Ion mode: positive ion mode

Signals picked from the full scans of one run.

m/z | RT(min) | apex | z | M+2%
434.718 | 17.89 | 2.2e1 | - | -
214.896 | 17.90 | 2.0e1 | - | -
371.834 | 17.90 | 1.3e1 | - | -
275.890 | 17.91 | 6.6e1 | - | -
420.796 | 17.92 | 3.7e1 | - | -
112.959 | 17.93 | 5.3e1 | - | -
109.022 | 17.93 | 1.8e1 | - | -
187.959 | 17.93 | 1.6e1 | - | -
110.520 | 17.94 | 3.1e1 | - | -
140.995 | 17.94 | 1.5e1 | - | -
169.984 | 17.94 | 5.2e1 | - | -
270.890 | 17.94 | 3.8e1 | - | -
176.978 | 17.94 | 1.9e1 | - | -
180.997 | 17.94 | 1.8e1 | - | -
453.792 | 17.95 | 6.4e1 | - | -
406.801 | 17.95 | 2.3e1 | - | -
304.897 | 17.96 | 5.1e1 | - | -
117.940 | 17.96 | 3.0e1 | - | -
230.892 | 17.96 | 2.0e1 | - | -
127.458 | 17.96 | 1.3e1 | - | -
294.868 | 17.97 | 1.5e1 | - | -
453.789 | 17.98 | 5.7e1 | 1 | -
144.988 | 17.98 | 3.0e1 | - | -
273.904 | 17.98 | 1.6e1 | - | -
171.997 | 17.99 | 5.5e1 | - | -
260.882 | 17.99 | 3.4e1 | - | -
236.939 | 17.99 | 1.5e1 | - | -
148.976 | 17.99 | 1.4e1 | - | -
512.831 | 17.99 | 3.5e1 | - | -
156.971 | 17.99 | 3.4e1 | - | -
126.966 | 17.99 | 2.3e1 | - | -
509.724 | 17.99 | 2.1e1 | - | -
136.464 | 17.99 | 1.7e1 | - | -
409.790 | 17.99 | 1.5e1 | - | -
148.474 | 18.00 | 1.2e1 | - | -
117.937 | 18.01 | 2.1e1 | - | -
184.985 | 18.02 | 2.9e1 | - | -
270.894 | 18.02 | 2.0e1 | - | -
136.460 | 18.02 | 1.9e1 | - | -
238.375 | 18.02 | 1.8e1 | - | -
